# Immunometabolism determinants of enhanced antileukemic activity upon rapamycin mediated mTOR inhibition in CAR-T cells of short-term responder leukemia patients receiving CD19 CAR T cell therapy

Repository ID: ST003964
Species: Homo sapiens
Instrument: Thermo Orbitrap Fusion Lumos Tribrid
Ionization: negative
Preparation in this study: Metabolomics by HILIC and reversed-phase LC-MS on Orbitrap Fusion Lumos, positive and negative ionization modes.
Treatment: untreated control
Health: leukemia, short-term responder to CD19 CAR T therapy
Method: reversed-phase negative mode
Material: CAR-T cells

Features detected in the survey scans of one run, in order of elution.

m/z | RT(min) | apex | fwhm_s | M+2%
537.0382 | 15.60 | 2.1e5 | 15 | -
665.0418 | 15.61 | 3.1e5 | 95 | -
575.0533 | 15.61 | 2.6e5 | 10 | -
507.4782 | 15.61 | 6.5e5 | 10 | -
152.9969 | 15.61 | 5.0e5 | 113 | -
369.1931 | 15.61 | 3.2e5 | 36 | -
597.0556 | 15.61 | 2.8e5 | 27 | -
506.9895 | 15.61 | 2.5e5 | 13 | -
171.0074 | 15.61 | 2.3e5 | 73 | -
494.9902 | 15.61 | 2.1e5 | 5 | -
540.9926 | 15.61 | 2.1e5 | 5 | -
531.0470 | 15.61 | 2.0e5 | 5 | -
583.0395 | 15.62 | 5.1e5 | 124 | -
402.9842 | 15.62 | 2.2e5 | 20 | -
183.9919 | 15.63 | 4.3e5 | 151 | -
615.0457 | 15.63 | 3.5e5 | 71 | -
166.9934 | 15.63 | 3.3e5 | 257 | -
711.0272 | 15.63 | 3.2e5 | 48 | -
285.0164 | 15.63 | 2.9e5 | 113 | -
591.0277 | 15.63 | 2.4e5 | 19 | -
330.9825 | 15.63 | 2.0e5 | 11 | -
599.0352 | 15.64 | 2.4e5 | 10 | -
575.0347 | 15.64 | 2.2e5 | 7 | -
515.0335 | 15.64 | 2.2e5 | 16 | -
317.1606 | 15.64 | 2.2e5 | 7 | -
553.0315 | 15.64 | 2.1e5 | 8 | -
433.0298 | 15.65 | 2.7e5 | 100 | -
508.4815 | 15.65 | 2.6e5 | 6 | -
525.0371 | 15.65 | 2.5e5 | 64 | -
603.0090 | 15.65 | 2.2e5 | 5 | -
297.0168 | 15.65 | 2.1e5 | 9 | -
114.9341 | 15.66 | 6.7e5 | 192 | -
132.8678 | 15.66 | 4.5e5 | 30 | -
439.3795 | 15.66 | 3.4e5 | 5 | -
134.8652 | 15.66 | 3.0e5 | 32 | -
591.0483 | 15.66 | 2.1e5 | 8 | -
322.2140 | 15.66 | 1.8e5 | 6 | -
136.8917 | 15.67 | 4.4e5 | 7 | -
215.0924 | 15.67 | 4.3e5 | 117 | -
118.9269 | 15.67 | 4.1e5 | 50 | -
